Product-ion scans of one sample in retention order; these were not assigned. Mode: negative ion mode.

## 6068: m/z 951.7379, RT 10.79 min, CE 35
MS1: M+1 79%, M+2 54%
strong (>30%): 924.7290 922.6637 780.9756 765.3493 536.5914 495.8896 461.0608 396.1720 259.1639 227.1103 121.0368 107.1118

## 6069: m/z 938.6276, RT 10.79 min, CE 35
strong (>30%): 892.6215
medium (5-30%): 814.8621 462.2106 442.7557 307.9183 138.0796

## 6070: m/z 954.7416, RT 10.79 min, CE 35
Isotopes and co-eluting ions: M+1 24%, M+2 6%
strong (>30%): 908.6426 776.5461
medium (5-30%): 801.5701
weak (<5%): 908.5372 890.6385 773.5405 603.6898 588.3879 560.1429 560.0986 543.8355 464.5701 334.3528 267.7391 213.8513 100.9630

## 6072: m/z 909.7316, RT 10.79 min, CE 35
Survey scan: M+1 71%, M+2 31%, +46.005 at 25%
strong (>30%): 779.0218 680.8371 582.6553 515.5336 457.7007 280.1908 239.1462

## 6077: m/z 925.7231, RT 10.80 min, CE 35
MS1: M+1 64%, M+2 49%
strong (>30%): 819.5834 572.0020 521.3878 313.8195 254.8087 245.8835 201.8260 174.9804

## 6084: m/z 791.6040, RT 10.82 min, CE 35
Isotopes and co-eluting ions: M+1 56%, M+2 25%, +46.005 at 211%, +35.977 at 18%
strong (>30%): 745.5983 655.5493
medium (5-30%): 699.5558 627.5186 547.1270 502.1383 413.4851 346.6670 254.0843 210.0692 155.8914 141.1573 122.8353

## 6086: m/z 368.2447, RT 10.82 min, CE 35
strong (>30%): 324.0916 224.0760
medium (5-30%): 284.0198 222.0217 183.0494 79.9511 65.0730

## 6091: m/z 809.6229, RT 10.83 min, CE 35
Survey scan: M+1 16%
strong (>30%): 763.6181 631.5205 629.5198
medium (5-30%): 766.8365 639.9064 630.5241 506.9879 501.9320 403.8166 178.8377 173.9023 160.9281 146.8358 129.0743

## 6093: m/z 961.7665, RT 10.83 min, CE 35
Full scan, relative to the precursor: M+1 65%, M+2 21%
strong (>30%): 947.2028 856.9467 763.8126 746.1743 639.3336 448.3488 181.0584 173.9737 163.0755 144.8128 143.8849 134.0944

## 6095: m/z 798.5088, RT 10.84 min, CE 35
strong (>30%): 752.5040 620.4053
medium (5-30%): 774.1163 560.3124 386.6889 317.9023 220.2701 192.8764 142.0347 97.8960

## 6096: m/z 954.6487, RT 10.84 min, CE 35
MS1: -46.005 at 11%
strong (>30%): 909.6453 777.5433
medium (5-30%): 909.5405 864.1779 819.5835 687.4823
weak (<5%): 479.1548 410.3692 159.1763 152.8616 138.0333 120.9691 112.0966

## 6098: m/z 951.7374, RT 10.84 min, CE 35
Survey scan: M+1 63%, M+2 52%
strong (>30%): 788.4322 344.1060 338.0577 305.8638 288.7308 234.0596 121.9126 99.0525

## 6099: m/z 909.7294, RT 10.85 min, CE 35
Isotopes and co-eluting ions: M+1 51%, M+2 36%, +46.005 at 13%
strong (>30%): 890.5169 863.6299 777.5424 750.0101 608.9708 493.6622 376.7866 367.7014 310.1304 308.0076 235.1238 226.9131 149.1320

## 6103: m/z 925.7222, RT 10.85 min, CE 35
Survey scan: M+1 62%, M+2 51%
strong (>30%): 819.5790 747.5432 576.0270 410.8789 401.4344 274.8246 267.9650 244.8149 228.7376
medium (5-30%): 162.1195 154.8566 114.0585 109.1494 105.1135

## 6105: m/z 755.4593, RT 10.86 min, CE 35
strong (>30%): 709.4539 577.3567
medium (5-30%): 679.4164 631.6639 619.4028 495.5467 489.8802 326.9212 298.1754 289.0167 201.1236 189.0469 189.0361 109.0209 101.8621

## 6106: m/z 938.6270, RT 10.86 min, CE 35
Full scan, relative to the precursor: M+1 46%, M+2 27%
strong (>30%): 892.6216
medium (5-30%): 531.4753 522.2634 500.8317 443.3022 289.3327 274.2375 182.1483 158.0069 146.8435
weak (<5%): 137.9734 126.0356 119.9765

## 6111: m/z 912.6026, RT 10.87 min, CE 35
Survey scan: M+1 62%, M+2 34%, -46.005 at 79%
strong (>30%): 866.5963
medium (5-30%): 776.5495 712.7279
weak (<5%): 764.5530 759.5234 702.8781 638.1061 539.7687 492.0831 483.3851 324.2879 242.1449 230.0517 220.9527 218.0919 189.1346 99.8921 96.9291

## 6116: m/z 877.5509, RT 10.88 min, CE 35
strong (>30%): 831.6534 741.6041 699.5573
weak (<5%): 815.6236 741.5259 627.5179 609.5067

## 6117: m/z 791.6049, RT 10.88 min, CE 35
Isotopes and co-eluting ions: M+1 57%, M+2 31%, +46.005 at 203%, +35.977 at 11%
strong (>30%): 745.5992 655.5491 627.5184
medium (5-30%): 609.5045 204.7561 193.7855 132.9469 123.8595 120.1620

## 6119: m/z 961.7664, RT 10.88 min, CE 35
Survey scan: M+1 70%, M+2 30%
strong (>30%): 763.3375 715.7298 613.3502 575.5945 462.7579 308.7523 253.7302 245.0107 238.2947 194.2380 131.9622 115.8834 103.8618

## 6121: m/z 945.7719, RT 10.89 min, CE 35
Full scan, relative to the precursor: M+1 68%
strong (>30%): 520.8212 429.8527 299.1126 277.8952 234.8317 112.9849

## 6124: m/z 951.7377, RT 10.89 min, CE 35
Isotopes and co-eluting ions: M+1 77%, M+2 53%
strong (>30%): 424.8542 331.7017 266.8875 207.7767 190.1582 170.8015 158.0546 134.9365 125.1032

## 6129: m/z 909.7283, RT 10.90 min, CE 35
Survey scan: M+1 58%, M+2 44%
strong (>30%): 899.9881 539.2692 456.3099 431.1651 378.8769 299.9222 198.9577 197.8835 176.1432 112.9749

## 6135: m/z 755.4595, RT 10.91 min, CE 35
strong (>30%): 709.6889 709.4539 619.4043 577.3575
medium (5-30%): 708.9608 576.4173 429.4749 371.0687 249.9893 164.1543

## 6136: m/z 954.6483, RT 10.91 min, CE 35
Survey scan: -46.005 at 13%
strong (>30%): 910.6458 778.5422
medium (5-30%): 937.0221 820.5831 664.6442 446.9072 352.7979 100.8613

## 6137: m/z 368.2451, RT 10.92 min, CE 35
strong (>30%): 324.0916 296.0972 224.0759 199.0441 86.0756
medium (5-30%): 294.2809 274.1487 211.1109 129.1350 100.8848 99.8931 93.0715 74.9363 63.9955

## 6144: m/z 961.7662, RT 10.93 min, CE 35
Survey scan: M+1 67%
strong (>30%): 747.9768 547.5724 513.5969 294.9025 186.9946 133.0599 110.9265

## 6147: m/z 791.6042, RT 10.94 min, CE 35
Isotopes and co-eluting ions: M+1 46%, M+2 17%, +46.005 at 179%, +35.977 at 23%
strong (>30%): 745.5995 655.5483
medium (5-30%): 745.4048 741.7640 729.5690 710.3011 627.5135 587.3911 167.9016 133.8810 109.9175 103.1026
weak (<5%): 98.1212 88.9632

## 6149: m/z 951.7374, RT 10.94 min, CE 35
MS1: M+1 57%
strong (>30%): 650.6354 561.4278 452.4980 291.8080 247.0102 171.1581 150.8963 140.0073 138.1215

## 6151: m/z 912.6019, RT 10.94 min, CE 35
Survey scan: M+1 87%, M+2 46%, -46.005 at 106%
strong (>30%): 866.5958
medium (5-30%): 776.5484 548.0632 458.7592 243.8939 241.0057
weak (<5%): 213.8562 93.9153

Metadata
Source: Homo sapiens
Acquired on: Obitrap ID-X Tribrid
Sample: method: HILIC, negative ESI, metabolomics; decomposition stage: Fresh; clinical group: deceased body donor; material: tibial bone; time: 2-10 days (fresh, pre-placement)
Dataset: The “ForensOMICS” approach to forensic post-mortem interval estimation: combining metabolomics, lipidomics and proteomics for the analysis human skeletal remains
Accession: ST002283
